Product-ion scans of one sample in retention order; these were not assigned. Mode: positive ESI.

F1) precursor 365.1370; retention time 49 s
Peak m/z	int
82.943	82
219.096	135
221.103	93
225.075	48
227.778	34
267.160	82
274.096	57
305.166	84
309.134	55
317.163	40
342.231	61
365.136	999

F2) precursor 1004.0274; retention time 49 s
Peak m/z	int
84.077	103
84.913	137
605.927	115
621.391	84
630.832	103
693.915	89
773.910	96
845.770	48
934.949	65
943.986	999
944.993	472
946.010	89
946.995	63
1002.171	101

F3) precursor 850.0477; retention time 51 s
Peak m/z	int
228.913	51
250.912	56
254.974	43
286.003	41
339.943	41
429.954	43
430.063	43
523.986	43
563.984	47
583.964	71
675.979	39
808.000	999
809.002	212
850.058	253

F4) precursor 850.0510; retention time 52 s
Peak m/z	int
182.967	61
216.956	58
274.918	57
411.944	63
431.947	66
460.991	48
543.969	53
563.976	73
566.931	54
657.969	53
675.976	137
808.003	999
809.010	264
850.046	410

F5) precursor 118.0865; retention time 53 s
Peak m/z	int
93.034	220
118.088	999

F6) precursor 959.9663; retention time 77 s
Peak m/z	int
354.112	118
467.802	85
663.422	112
700.372	91
702.199	73
702.926	126
791.981	100
826.022	91
843.994	132
901.988	71
938.390	82
957.989	402
958.042	138
959.965	999

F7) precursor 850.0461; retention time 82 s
Peak m/z	int
175.992	153
210.914	51
238.957	60
319.936	51
320.925	51
523.954	56
563.996	52
608.999	51
655.975	58
675.994	163
691.146	63
808.001	999
809.011	361
850.049	391

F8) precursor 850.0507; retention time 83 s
Peak m/z	int
175.989	83
227.931	101
233.900	50
234.967	49
299.922	84
330.984	55
357.945	80
451.958	59
563.979	50
583.968	105
675.980	193
808.003	999
809.022	207
850.045	491

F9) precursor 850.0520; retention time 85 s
Peak m/z	int
245.937	106
276.970	63
299.928	64
319.931	79
359.957	59
457.953	55
563.977	86
583.961	60
655.975	130
675.971	95
676.972	81
807.996	999
808.984	114
850.054	326

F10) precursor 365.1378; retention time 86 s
Peak m/z	int
225.155	15
267.199	88
285.102	21
305.174	26
337.163	74
337.206	38
341.183	83
342.179	149
347.185	67
349.874	67
365.140	999

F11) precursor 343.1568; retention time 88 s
Peak m/z	int
105.037	236
157.010	159
163.077	999
164.081	253
165.079	91
255.085	166
266.095	29
291.193	91
320.162	123
341.174	173
341.281	46

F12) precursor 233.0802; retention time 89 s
Peak m/z	int
173.084	999
177.123	926
208.966	573
209.006	926

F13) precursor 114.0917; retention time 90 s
Peak m/z	int
97.065	196
114.092	999

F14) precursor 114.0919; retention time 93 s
Peak m/z	int
113.102	117
114.093	999

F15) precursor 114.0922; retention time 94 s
Peak m/z	int
113.961	79
114.050	58
114.092	999
114.183	23

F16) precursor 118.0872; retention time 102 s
Peak m/z	int
100.080	209
118.088	999

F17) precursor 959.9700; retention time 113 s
Peak m/z	int
208.979	107
238.944	83
317.200	101
337.088	107
386.935	83
447.117	91
587.052	89
743.326	69
752.937	71
901.994	126
941.012	144
941.472	124
957.982	69
959.960	999

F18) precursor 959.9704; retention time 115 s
Peak m/z	int
98.922	318
270.913	162
337.109	122
467.931	251
490.912	172
599.956	146
687.950	119
736.777	106
859.990	142
898.850	99
902.024	122
925.739	126
958.001	284
959.964	999

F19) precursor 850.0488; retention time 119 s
Peak m/z	int
175.989	93
248.921	81
319.933	84
416.893	95
431.957	105
523.969	96
543.982	83
563.985	98
635.964	103
675.976	83
676.975	110
807.997	999
808.997	215
850.044	409

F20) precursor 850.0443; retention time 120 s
Peak m/z	int
175.984	56
227.920	60
233.913	72
283.132	46
319.927	58
328.955	127
339.940	91
359.935	49
411.934	54
472.929	56
583.972	65
675.976	101
807.993	999
808.998	236

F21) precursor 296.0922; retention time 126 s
Peak m/z	int
103.044	124
121.100	95
149.144	128
168.077	86
190.974	72
208.044	74
234.083	74
236.071	199
236.113	84
236.928	75
237.145	104
237.217	239
294.129	68
296.090	999

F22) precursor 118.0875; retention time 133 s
Peak m/z	int
100.079	251
118.087	999

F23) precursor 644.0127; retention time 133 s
Peak m/z	int
149.055	128
200.998	174
248.934	167
282.137	199
311.187	142
400.235	43
435.865	270
445.159	156
505.016	160
565.923	132
600.459	167
611.997	121
644.010	999

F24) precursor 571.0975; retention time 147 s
Peak m/z	int
279.096	23
280.093	11
293.015	137
294.018	24
295.013	17
301.073	999
302.075	139
303.072	49
311.025	12

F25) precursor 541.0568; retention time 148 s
Peak m/z	int
92.050	10
108.045	28
156.012	137
157.020	11
177.971	11
271.032	999
272.035	109
273.031	56

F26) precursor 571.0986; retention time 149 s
Peak m/z	int
271.031	12
293.013	169
293.135	10
295.015	30
301.073	999
302.077	130
303.074	60

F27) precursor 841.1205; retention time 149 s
Peak m/z	int
293.014	311
294.016	74
295.009	17
301.073	999
302.074	60
303.069	75
311.026	23
314.996	16
315.998	23
364.011	19
563.032	19
564.066	18
571.099	100
677.985	18

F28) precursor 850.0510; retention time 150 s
Peak m/z	int
227.928	126
268.010	67
319.924	74
348.973	71
360.939	65
411.946	125
471.959	79
543.967	66
563.960	73
583.975	73
675.977	104
808.004	999
809.005	187
850.054	359

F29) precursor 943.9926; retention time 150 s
Peak m/z	int
195.082	35
265.892	42
300.146	45
311.188	40
390.977	54
424.475	37
431.914	38
765.771	27
815.287	33
825.151	51
902.010	72
909.183	32
921.986	37
943.988	999

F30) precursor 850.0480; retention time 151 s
Peak m/z	int
174.000	60
241.950	46
245.930	58
270.920	39
271.938	58
276.970	41
353.228	39
523.962	59
563.960	87
564.952	57
675.986	204
808.000	999
809.003	197
850.041	302

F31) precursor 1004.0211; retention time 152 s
Peak m/z	int
211.060	79
279.154	44
498.881	50
564.873	40
603.177	67
657.978	43
707.348	35
717.937	60
774.787	66
781.980	46
922.019	43
943.990	999
944.988	192
946.007	120

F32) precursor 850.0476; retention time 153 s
Peak m/z	int
207.958	56
237.949	55
297.925	44
300.935	44
357.952	48
412.940	44
563.971	150
569.355	44
635.987	56
675.980	144
808.005	999
809.000	279
810.028	134
850.047	352

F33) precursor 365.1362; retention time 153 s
Peak m/z	int
165.037	48
174.162	73
229.013	95
244.100	65
265.145	126
282.034	73
297.172	67
301.146	49
323.136	68
323.169	48
343.096	61
363.269	97
365.139	999

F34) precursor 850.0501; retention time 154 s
Peak m/z	int
212.096	53
237.938	48
239.122	53
276.971	51
299.936	65
340.932	65
429.984	60
655.974	68
676.000	105
676.989	53
808.004	999
809.006	286
810.014	52
850.052	361

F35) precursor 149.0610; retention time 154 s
Peak m/z	int
146.992	150
149.062	999

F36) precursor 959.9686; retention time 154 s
Peak m/z	int
271.114	163
293.199	138
310.030	211
366.873	166
385.150	221
421.150	150
434.807	199
464.985	179
490.971	122
677.995	183
771.843	144
939.953	150
958.026	160
959.964	999

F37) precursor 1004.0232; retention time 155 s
Peak m/z	int
223.900	54
266.139	45
351.221	55
683.401	70
694.009	34
700.838	55
738.894	29
743.120	35
802.767	54
851.182	37
922.025	39
943.992	999
944.991	226
945.989	67

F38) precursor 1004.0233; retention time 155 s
Peak m/z	int
84.083	108
267.015	86
305.137	74
445.977	68
456.172	51
456.832	42
524.840	48
657.993	80
675.216	59
902.010	40
943.993	999
944.989	342
946.007	97
947.274	54

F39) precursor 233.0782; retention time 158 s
Peak m/z	int
97.069	102
175.106	145
210.971	142
233.075	999

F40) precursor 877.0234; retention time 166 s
Peak m/z	int
156.013	16
287.016	18
307.003	999
308.004	162
309.002	333
310.002	34
325.015	55
593.013	35
594.998	18
609.978	21
610.037	21
611.001	21
629.015	27
874.128	32

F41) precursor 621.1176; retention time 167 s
Peak m/z	int
167.936	90
245.934	91
290.920	68
322.972	76
331.950	108
333.945	68
335.003	66
337.109	999
338.111	207
393.965	72
415.979	87
475.984	81
477.994	75
540.005	153

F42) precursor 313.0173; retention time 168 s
Peak m/z	int
148.046	58
149.059	183
184.010	729
185.011	99
196.995	153
211.172	137
230.145	40
272.281	99
273.135	91
277.221	165
311.142	83
311.263	32
313.019	999

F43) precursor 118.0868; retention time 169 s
Peak m/z	int
113.964	110
118.086	999

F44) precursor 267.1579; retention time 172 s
Peak m/z	int
95.085	249
97.989	178
123.083	245
125.096	225
139.113	205
183.108	324
190.198	47
248.077	245
249.111	103
249.160	348
267.154	999

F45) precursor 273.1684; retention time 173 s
Peak m/z	int
188.976	58
197.132	18
213.107	64
231.093	58
233.085	108
273.167	999

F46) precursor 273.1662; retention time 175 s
Peak m/z	int
125.094	736
163.070	772
210.931	316
211.131	982
230.219	999
231.227	351
233.070	631

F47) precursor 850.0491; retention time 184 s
Peak m/z	int
275.938	40
304.912	36
319.940	44
339.947	49
340.925	34
388.993	40
471.958	59
543.958	46
563.963	76
650.205	56
675.981	53
696.991	46
807.998	999
809.003	134

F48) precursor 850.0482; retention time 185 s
Peak m/z	int
227.929	49
274.806	48
299.934	76
320.929	102
431.938	70
543.973	124
564.946	59
655.981	80
675.977	134
676.994	55
807.998	999
809.004	200
809.986	69
850.036	337

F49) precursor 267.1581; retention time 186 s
Peak m/z	int
99.087	218
175.096	73
232.148	145
233.168	182
245.032	106
265.096	151
265.137	112
267.155	999

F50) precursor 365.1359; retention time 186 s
Peak m/z	int
195.102	50
223.097	71
234.143	60
251.086	82
267.117	63
287.122	41
295.883	59
301.148	56
319.156	62
320.927	37
342.178	87
342.237	41
359.241	52
365.139	999

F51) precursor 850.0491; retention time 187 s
Peak m/z	int
155.984	51
173.993	44
175.990	87
299.928	48
400.939	62
439.999	50
480.992	56
614.059	51
655.974	131
675.990	74
807.999	999
808.986	116
809.988	68
850.054	370

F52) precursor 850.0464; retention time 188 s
Peak m/z	int
236.955	66
247.014	73
299.936	76
339.945	82
365.048	74
451.949	103
543.963	106
563.974	100
675.985	152
676.966	68
678.973	76
807.998	999
808.996	346
850.044	488

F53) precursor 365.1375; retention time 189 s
Peak m/z	int
163.075	36
206.931	34
248.138	34
262.940	30
279.121	51
297.175	117
339.193	30
342.196	31
347.192	65
347.342	30
357.216	34
361.218	44
363.180	62
365.135	999

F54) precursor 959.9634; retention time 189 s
Peak m/z	int
323.145	120
332.182	98
381.826	129
385.095	98
424.470	113
449.264	86
489.903	163
682.012	67
881.012	101
902.989	72
912.934	67
927.351	101
957.977	160
959.971	999

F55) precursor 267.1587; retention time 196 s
Peak m/z	int
132.048	224
149.056	54
161.134	231
167.109	194
206.034	200
209.190	180
210.118	235
227.212	251
233.245	262
243.070	126
251.231	251
267.156	999

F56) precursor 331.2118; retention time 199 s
Peak m/z	int
82.945	153
121.107	204
149.064	999
150.065	121
158.962	109
171.119	146
217.016	83
223.123	146
271.189	121
291.234	165
291.764	29
329.197	175

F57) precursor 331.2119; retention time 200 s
Peak m/z	int
149.060	999
150.070	353
165.013	505
180.004	170
189.154	288
191.032	306
275.027	218
289.184	229
291.330	94
308.218	241
329.178	388

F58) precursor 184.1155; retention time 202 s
Peak m/z	int
95.016	226
96.018	148
117.980	87
136.952	121
159.970	353
161.101	501
165.088	42
184.117	999

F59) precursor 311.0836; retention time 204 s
Peak m/z	int
92.048	95
108.046	118
109.049	30
127.150	48
156.012	98
156.078	169
173.059	30
211.178	31
221.154	26
245.096	52
271.271	32
280.013	30
309.121	42
311.083	999

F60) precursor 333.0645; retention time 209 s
Peak m/z	int
149.062	489
197.031	75
198.139	26
272.122	76
279.199	83
292.004	101
299.019	90
310.200	90
313.206	45
325.869	47
331.207	154
331.244	75
333.066	999

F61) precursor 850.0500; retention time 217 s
Peak m/z	int
160.993	86
230.937	83
235.984	91
236.968	107
287.951	79
318.978	86
319.930	91
431.947	91
543.978	193
563.960	199
675.982	132
808.005	999
808.990	278
850.045	610

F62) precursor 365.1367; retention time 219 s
Peak m/z	int
152.055	17
229.081	55
238.856	32
257.217	42
268.893	60
284.980	49
304.886	71
307.157	55
317.196	29
361.216	30
363.153	34
363.174	37
363.251	43
365.138	999

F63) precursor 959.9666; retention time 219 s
Peak m/z	int
328.188	182
429.000	239
431.957	185
447.915	143
480.981	182
525.575	185
556.020	139
581.974	296
722.478	143
821.887	175
825.947	139
861.059	189
957.971	161
959.967	999

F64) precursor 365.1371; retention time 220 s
Peak m/z	int
249.050	62
309.167	13
313.196	52
319.156	48
359.383	30
363.184	180
363.261	38
365.138	999

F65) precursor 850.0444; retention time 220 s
Peak m/z	int
227.928	129
245.938	76
265.110	70
319.936	84
360.938	63
392.967	71
431.949	66
451.947	128
452.946	70
543.963	148
666.479	74
675.979	225
808.002	999
809.008	136

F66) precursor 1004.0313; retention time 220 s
Peak m/z	int
312.159	118
374.976	105
375.972	76
389.215	88
457.203	70
558.917	81
697.363	87
731.609	81
759.177	100
769.946	70
920.020	74
943.986	999
944.989	341
946.014	79

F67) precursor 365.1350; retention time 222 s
Peak m/z	int
115.075	64
117.101	84
168.867	76
229.128	60
230.133	78
275.086	39
303.201	107
304.187	61
323.259	45
330.248	80
333.243	38
341.238	37
363.174	92
365.140	999

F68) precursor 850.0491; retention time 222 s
Peak m/z	int
167.943	64
175.988	67
204.014	59
228.931	82
267.014	74
276.984	57
318.916	57
388.978	72
451.950	57
656.013	64
675.988	147
808.005	999
808.987	185
850.051	319

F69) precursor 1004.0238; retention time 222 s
Peak m/z	int
239.085	65
282.140	112
314.876	52
319.160	84
428.999	67
431.123	69
532.875	58
578.021	71
641.963	65
748.322	71
765.740	58
942.467	67
944.001	999
945.013	305

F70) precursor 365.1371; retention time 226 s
Peak m/z	int
97.068	72
117.093	110
175.132	40
205.126	26
243.095	40
297.242	38
299.138	51
341.165	44
341.224	36
359.251	26
363.176	43
363.223	55
365.138	999

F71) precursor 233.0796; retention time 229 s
Peak m/z	int
217.207	131
233.080	999

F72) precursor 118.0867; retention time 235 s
Peak m/z	int
95.017	103
118.087	999

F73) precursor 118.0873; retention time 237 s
Peak m/z	int
117.117	153
118.088	999
118.119	150

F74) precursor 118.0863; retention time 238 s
Peak m/z	int
117.050	31
118.048	199
118.086	999
118.124	137

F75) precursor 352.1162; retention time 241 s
Peak m/z	int
97.051	122
187.120	189
222.105	183
251.165	96
263.246	139
291.164	46
291.204	148
333.178	134
345.181	148
352.116	999

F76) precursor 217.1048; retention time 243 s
Peak m/z	int
124.083	156
189.076	136
193.918	125
202.086	309
206.921	40
206.952	99
217.107	999

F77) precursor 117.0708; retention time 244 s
Peak m/z	int
107.939	39
111.048	97
113.026	95
117.071	999

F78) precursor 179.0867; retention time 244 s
Peak m/z	int
97.102	144
156.979	103
179.085	999

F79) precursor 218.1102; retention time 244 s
Peak m/z	int
131.976	109
160.988	106
197.015	135
203.088	351
204.089	126
218.110	999

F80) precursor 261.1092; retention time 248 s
Peak m/z	int
123.082	861
202.851	982
209.150	964
243.232	275
243.252	207
257.011	999

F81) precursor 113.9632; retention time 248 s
Peak m/z	int
90.944	169
113.964	999

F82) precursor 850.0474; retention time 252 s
Peak m/z	int
248.915	50
328.005	53
330.860	63
359.946	106
367.017	56
400.876	66
408.981	50
543.965	80
563.972	51
655.973	60
675.995	94
696.982	59
808.009	999
808.996	176

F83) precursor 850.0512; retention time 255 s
Peak m/z	int
232.923	63
246.932	72
307.167	64
359.944	54
471.962	78
563.944	57
563.974	73
566.944	56
655.938	61
675.985	231
695.001	52
808.002	999
808.994	132
850.055	265

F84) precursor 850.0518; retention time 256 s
Peak m/z	int
232.933	80
246.039	52
311.994	49
325.210	60
349.008	49
451.953	72
563.959	52
577.996	62
583.967	61
597.915	73
675.993	217
808.008	999
808.990	166
850.058	165

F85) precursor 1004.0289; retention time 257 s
Peak m/z	int
84.078	76
96.921	51
191.029	132
355.218	70
493.169	59
638.261	55
662.017	56
676.198	58
677.985	62
681.260	62
723.486	52
943.987	999
944.330	65
944.998	253

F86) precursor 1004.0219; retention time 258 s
Peak m/z	int
277.055	112
337.101	158
454.983	76
487.086	112
642.976	121
650.881	96
722.959	78
750.500	154
767.058	60
921.971	66
937.989	62
943.991	999
944.989	154
945.972	48

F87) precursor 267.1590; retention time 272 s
Peak m/z	int
179.106	999
195.172	647
209.078	837
210.124	882
211.101	882
233.238	705
251.151	235
261.082	264

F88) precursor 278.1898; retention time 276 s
Peak m/z	int
91.050	999
153.073	775
178.075	482
191.086	689
199.050	396
203.087	586
218.108	741
219.142	930
233.130	637
236.010	568
238.156	672
243.219	603
250.107	930
262.155	810

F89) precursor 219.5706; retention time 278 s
Peak m/z	int
160.053	773
185.117	714
197.015	583
208.060	999

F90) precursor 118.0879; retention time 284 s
Peak m/z	int
89.059	180
118.086	999

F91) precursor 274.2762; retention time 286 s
Peak m/z	int
196.112	180
217.081	204
229.994	328
274.273	999

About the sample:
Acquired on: maXis
Preparation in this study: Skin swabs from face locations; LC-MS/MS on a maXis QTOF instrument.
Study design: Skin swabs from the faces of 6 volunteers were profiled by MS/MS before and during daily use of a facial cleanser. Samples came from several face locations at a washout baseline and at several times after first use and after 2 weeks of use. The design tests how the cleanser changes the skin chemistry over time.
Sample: run type: pooled QC
Dataset: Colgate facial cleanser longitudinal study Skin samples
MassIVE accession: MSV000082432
